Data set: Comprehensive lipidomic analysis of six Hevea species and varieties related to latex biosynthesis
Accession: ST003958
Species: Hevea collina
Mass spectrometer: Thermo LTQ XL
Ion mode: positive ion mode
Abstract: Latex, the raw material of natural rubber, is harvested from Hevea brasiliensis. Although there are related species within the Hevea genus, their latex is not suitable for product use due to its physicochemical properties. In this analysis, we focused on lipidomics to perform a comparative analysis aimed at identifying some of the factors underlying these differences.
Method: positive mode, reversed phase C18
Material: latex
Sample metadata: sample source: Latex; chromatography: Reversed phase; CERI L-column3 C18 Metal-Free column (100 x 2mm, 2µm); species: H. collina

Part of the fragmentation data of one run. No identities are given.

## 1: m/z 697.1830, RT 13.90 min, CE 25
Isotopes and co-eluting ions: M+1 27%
#m/z, intensité
108.139, 19
109.075, 21
121.028, 100
176.789, 20
255.768, 17
262.121, 19
288.893, 18
423.674, 20
448.083, 18
454.434, 22
505.880, 19
697.182, 58

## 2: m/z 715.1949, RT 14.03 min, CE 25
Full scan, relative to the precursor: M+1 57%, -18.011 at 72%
#m/z, intensité
108.980, 13
121.028, 100
275.038, 14
439.063, 13
543.779, 12
686.696, 14
697.184, 85

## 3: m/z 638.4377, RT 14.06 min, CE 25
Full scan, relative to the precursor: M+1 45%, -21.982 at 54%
#m/z, intensité
141.883, 8
164.002, 6
209.039, 7
414.406, 8
418.651, 9
638.437, 100

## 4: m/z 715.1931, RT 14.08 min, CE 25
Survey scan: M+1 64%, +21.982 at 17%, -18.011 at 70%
#m/z, intensité
113.961, 12
121.028, 100
160.210, 10
163.946, 12
226.930, 12
241.083, 13
449.664, 11
451.288, 14
542.490, 12
612.025, 10
697.185, 93

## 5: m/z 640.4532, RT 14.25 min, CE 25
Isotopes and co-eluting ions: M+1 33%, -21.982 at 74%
#m/z, intensité
100.107, 5
171.040, 6
269.215, 6
277.775, 5
315.845, 6
421.783, 5
621.157, 8
638.432, 14
640.453, 100

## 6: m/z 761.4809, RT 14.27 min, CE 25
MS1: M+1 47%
#m/z, intensité
126.844, 7
183.162, 8
351.304, 9
416.505, 7
571.031, 8
709.528, 7
709.625, 6
717.408, 8
761.482, 100

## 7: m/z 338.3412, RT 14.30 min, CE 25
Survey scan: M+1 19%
#m/z, intensité
135.032, 6
218.244, 6
333.704, 6
338.342, 100

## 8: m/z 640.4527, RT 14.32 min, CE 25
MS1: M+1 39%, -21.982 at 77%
#m/z, intensité
297.059, 3
381.385, 3
593.492, 3
621.144, 3
640.454, 100

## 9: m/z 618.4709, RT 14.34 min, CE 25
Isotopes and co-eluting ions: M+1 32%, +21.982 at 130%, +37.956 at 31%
#m/z, intensité
142.964, 69
251.223, 88
362.692, 73
485.075, 80
502.920, 100
525.635, 94
567.946, 84
576.784, 76

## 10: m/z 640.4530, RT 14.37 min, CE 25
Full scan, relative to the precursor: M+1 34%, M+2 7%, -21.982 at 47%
#m/z, intensité
188.016, 2
219.865, 1
235.219, 1
237.229, 2
495.008, 1
502.404, 1
517.170, 1
556.490, 1
575.305, 2
581.285, 1
621.138, 3
640.454, 100

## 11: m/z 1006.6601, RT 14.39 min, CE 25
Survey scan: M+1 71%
#m/z, intensité
105.905, 63
112.065, 59
299.884, 74
324.840, 61
326.358, 67
334.803, 63
736.272, 66
785.743, 72
969.302, 100
986.779, 65

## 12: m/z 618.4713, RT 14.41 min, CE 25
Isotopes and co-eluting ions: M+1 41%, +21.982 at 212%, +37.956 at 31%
#m/z, intensité
145.922, 95
158.027, 82
161.068, 86
187.825, 77
204.082, 100
247.043, 73
469.224, 82
477.926, 76

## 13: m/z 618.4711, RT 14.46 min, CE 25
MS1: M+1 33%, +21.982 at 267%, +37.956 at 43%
#m/z, intensité
121.928, 91
202.070, 87
207.889, 100
259.880, 94
328.273, 92
329.896, 95
351.068, 95
444.959, 94

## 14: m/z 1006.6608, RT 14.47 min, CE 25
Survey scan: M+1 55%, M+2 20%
#m/z, intensité
109.850, 83
346.902, 97
369.378, 100
384.955, 98
402.113, 80
412.232, 91
424.874, 97
478.651, 95
670.574, 90
803.851, 94
812.262, 90
856.699, 92

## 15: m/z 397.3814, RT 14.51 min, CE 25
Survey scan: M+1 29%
#m/z, intensité
111.975, 6
115.118, 4
132.992, 4
135.117, 5
147.117, 7
161.132, 8
226.016, 5
378.263, 4
397.382, 100

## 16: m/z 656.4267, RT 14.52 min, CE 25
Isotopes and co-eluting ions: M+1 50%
#m/z, intensité
175.211, 37
192.241, 31
197.845, 33
224.780, 33
245.722, 34
403.455, 30
584.799, 36
646.529, 42
656.427, 100

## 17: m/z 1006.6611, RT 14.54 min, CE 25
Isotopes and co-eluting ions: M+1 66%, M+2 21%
#m/z, intensité
161.012, 99
198.228, 98
207.215, 93
249.229, 90
253.208, 89
313.962, 100
385.139, 98
482.544, 95
560.813, 90
566.992, 99
594.094, 88
843.650, 84

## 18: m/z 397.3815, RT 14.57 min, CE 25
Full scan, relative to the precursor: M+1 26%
#m/z, intensité
207.039, 10
219.994, 9
256.862, 11
265.759, 11
397.383, 100

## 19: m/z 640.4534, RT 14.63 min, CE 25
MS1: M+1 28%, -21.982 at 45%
#m/z, intensité
199.840, 7
346.879, 7
368.375, 8
458.261, 8
478.733, 8
522.867, 7
640.453, 100

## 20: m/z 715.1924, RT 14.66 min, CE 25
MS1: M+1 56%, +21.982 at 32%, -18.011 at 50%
#m/z, intensité
106.082, 13
121.028, 93
159.821, 13
169.160, 10
169.169, 11
189.891, 12
214.023, 14
300.242, 18
488.265, 15
537.651, 14
554.244, 14
582.173, 16
697.182, 100

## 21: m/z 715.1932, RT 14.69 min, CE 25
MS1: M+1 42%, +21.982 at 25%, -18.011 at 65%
#m/z, intensité
104.019, 14
107.111, 17
121.028, 90
168.795, 18
228.885, 14
285.109, 12
397.403, 15
429.899, 15
564.194, 19
697.179, 100

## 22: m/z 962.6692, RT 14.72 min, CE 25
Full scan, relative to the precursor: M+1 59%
#m/z, intensité
152.979, 37
153.937, 32
166.158, 36
210.112, 27
259.172, 45
276.311, 36
295.712, 32
380.837, 34
382.442, 29
851.932, 38
962.677, 100

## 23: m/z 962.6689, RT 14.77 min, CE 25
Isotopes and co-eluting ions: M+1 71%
#m/z, intensité
222.072, 7
328.164, 9
339.404, 9
438.259, 10
510.532, 8
510.959, 9
527.311, 10
665.753, 7
717.515, 7
727.953, 7
747.242, 8
962.668, 100

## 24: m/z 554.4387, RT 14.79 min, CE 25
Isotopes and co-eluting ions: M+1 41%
#m/z, intensité
100.908, 12
340.320, 48
375.740, 12
411.275, 12
516.704, 14
546.191, 12
554.440, 100

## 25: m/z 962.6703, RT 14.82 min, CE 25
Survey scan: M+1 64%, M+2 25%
#m/z, intensité
147.138, 9
170.208, 7
189.021, 7
253.177, 6
257.253, 7
305.156, 7
426.723, 7
436.062, 7
646.677, 7
661.778, 9
678.417, 8
710.318, 7
741.960, 7
910.789, 9
962.671, 100

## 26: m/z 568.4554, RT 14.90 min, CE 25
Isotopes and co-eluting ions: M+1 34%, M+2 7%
#m/z, intensité
123.116, 12
135.025, 2
176.846, 2
311.293, 8
355.402, 2
368.352, 51
369.354, 10
405.682, 2
473.225, 2
490.291, 3
510.736, 2
568.456, 100

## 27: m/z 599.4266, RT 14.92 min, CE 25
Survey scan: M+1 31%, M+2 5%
#m/z, intensité
116.895, 4
501.295, 4
502.452, 4
521.949, 4
599.427, 100

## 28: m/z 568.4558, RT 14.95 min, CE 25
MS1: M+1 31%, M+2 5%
#m/z, intensité
122.862, 3
123.117, 11
131.845, 3
151.976, 3
164.176, 3
199.857, 3
249.034, 3
311.296, 5
353.140, 3
368.352, 50
369.356, 11
527.158, 3
527.287, 3
568.456, 100

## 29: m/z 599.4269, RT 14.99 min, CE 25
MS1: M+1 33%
#m/z, intensité
390.908, 8
411.821, 8
431.422, 7
452.923, 7
560.815, 8
599.428, 100

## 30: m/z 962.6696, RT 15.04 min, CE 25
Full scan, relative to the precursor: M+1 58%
#m/z, intensité
264.203, 99
287.335, 100
410.959, 90
522.121, 94
683.494, 93
954.129, 91

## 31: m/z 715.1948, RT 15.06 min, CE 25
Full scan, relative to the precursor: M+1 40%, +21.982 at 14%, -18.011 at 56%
#m/z, intensité
101.995, 12
119.844, 15
121.028, 100
241.908, 16
295.092, 14
388.910, 15
487.479, 13
553.992, 14
596.185, 13
671.025, 15
694.256, 14
697.185, 90

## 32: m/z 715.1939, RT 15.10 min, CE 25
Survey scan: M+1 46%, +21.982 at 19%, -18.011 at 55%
#m/z, intensité
121.028, 88
122.877, 16
125.831, 15
172.886, 13
219.783, 14
249.139, 15
326.939, 15
388.362, 15
526.232, 18
697.184, 100
713.224, 13

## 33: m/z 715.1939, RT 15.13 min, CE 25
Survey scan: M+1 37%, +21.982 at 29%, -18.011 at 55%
#m/z, intensité
121.028, 72
147.978, 13
218.029, 11
425.663, 15
455.359, 12
697.181, 100

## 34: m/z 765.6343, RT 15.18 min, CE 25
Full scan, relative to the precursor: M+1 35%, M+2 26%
#m/z, intensité
116.107, 23
142.124, 7
163.910, 6
166.890, 6
182.065, 6
220.968, 5
271.270, 5
429.184, 7
654.351, 6
765.634, 100

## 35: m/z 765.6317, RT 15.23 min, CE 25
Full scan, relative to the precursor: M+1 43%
#m/z, intensité
113.872, 4
116.107, 25
121.987, 5
140.173, 5
368.352, 9
394.416, 5
430.047, 5
430.948, 5
434.054, 4
436.188, 5
462.265, 5
468.851, 5
622.006, 5
698.400, 4
754.257, 4
765.633, 100

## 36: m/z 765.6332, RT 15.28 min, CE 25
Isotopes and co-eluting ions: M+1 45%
#m/z, intensité
108.934, 4
116.107, 23
143.155, 5
170.790, 5
172.058, 5
261.229, 5
271.261, 5
368.355, 8
476.018, 5
479.754, 5
552.768, 5
664.247, 6
703.058, 5
765.632, 100

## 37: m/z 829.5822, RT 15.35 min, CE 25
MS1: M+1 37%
#m/z, intensité
123.898, 84
125.159, 70
143.890, 70
155.816, 83
532.593, 100
822.277, 73

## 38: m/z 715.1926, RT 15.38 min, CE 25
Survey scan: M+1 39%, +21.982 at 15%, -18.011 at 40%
#m/z, intensité
107.062, 11
114.023, 10
121.028, 100
167.941, 10
191.782, 10
224.264, 11
422.269, 11
528.172, 13
536.110, 11
558.965, 13
697.184, 93

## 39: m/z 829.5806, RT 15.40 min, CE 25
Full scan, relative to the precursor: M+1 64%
#m/z, intensité
123.110, 72
123.953, 77
130.008, 83
191.154, 88
208.227, 100
214.124, 93
248.926, 81
277.068, 86
510.443, 99
655.338, 78

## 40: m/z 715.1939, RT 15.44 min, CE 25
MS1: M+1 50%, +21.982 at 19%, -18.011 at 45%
#m/z, intensité
121.028, 86
138.042, 11
149.876, 11
468.661, 14
514.200, 12
532.645, 12
609.068, 13
697.184, 100

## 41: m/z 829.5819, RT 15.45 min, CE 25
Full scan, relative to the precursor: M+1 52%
#m/z, intensité
138.073, 98
223.745, 74
230.066, 100
364.675, 74
372.195, 94
398.145, 88
467.976, 97
478.651, 71
518.453, 79
574.490, 73
599.700, 87
649.040, 82

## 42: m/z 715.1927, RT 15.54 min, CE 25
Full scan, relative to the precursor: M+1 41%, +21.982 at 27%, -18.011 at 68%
#m/z, intensité
103.016, 13
121.028, 96
129.864, 13
160.206, 12
182.971, 14
200.169, 14
205.081, 14
314.316, 13
330.087, 15
330.860, 14
340.756, 15
398.726, 14
521.609, 14
548.569, 12
596.003, 14
697.183, 100

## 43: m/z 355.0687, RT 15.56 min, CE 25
#m/z, intensité
108.126, 10
108.935, 12
130.010, 13
130.085, 9
150.090, 10
162.068, 11
245.769, 10
255.297, 12
284.348, 10
289.339, 11
355.069, 100

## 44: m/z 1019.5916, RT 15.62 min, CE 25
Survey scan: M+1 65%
#m/z, intensité
165.920, 3
209.802, 4
263.703, 3
267.867, 3
330.838, 4
334.119, 3
687.877, 3
711.348, 5
845.861, 3
1019.587, 100

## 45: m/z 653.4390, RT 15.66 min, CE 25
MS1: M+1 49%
#m/z, intensité
119.085, 100
133.064, 3
653.441, 16

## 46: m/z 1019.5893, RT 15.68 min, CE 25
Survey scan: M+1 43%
#m/z, intensité
109.873, 3
171.083, 3
535.153, 3
542.230, 3
619.329, 3
711.352, 5
789.477, 3
935.081, 3
1019.587, 100

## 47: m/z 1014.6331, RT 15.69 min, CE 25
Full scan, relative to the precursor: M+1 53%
#m/z, intensité
102.935, 85
132.996, 70
145.126, 93
172.113, 78
321.966, 85
360.329, 69
414.390, 82
540.242, 78
595.079, 100
595.569, 73
623.527, 78
769.074, 81

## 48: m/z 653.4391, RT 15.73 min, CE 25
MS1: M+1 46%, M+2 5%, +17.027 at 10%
#m/z, intensité
119.085, 100
170.938, 3
218.089, 2
274.882, 3
307.275, 2
359.407, 2
377.905, 2
514.743, 2
517.936, 3
653.437, 15

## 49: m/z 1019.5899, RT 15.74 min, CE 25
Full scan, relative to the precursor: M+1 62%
#m/z, intensité
113.889, 4
259.963, 5
293.938, 4
507.254, 5
586.984, 5
630.888, 5
960.831, 6
1019.586, 100

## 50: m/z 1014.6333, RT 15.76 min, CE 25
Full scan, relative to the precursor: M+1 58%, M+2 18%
#m/z, intensité
110.127, 71
148.019, 86
155.895, 90
192.796, 70
336.169, 93
345.025, 83
551.592, 82
625.227, 91
638.142, 100
712.672, 84
744.962, 93
964.840, 80

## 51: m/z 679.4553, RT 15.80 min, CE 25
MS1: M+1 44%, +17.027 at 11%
#m/z, intensité
119.085, 100
133.064, 20
135.051, 3
161.825, 2
170.090, 2
202.958, 2
229.112, 2
255.214, 2
278.059, 3
282.102, 2
327.968, 2
442.057, 2
543.157, 2
679.455, 27
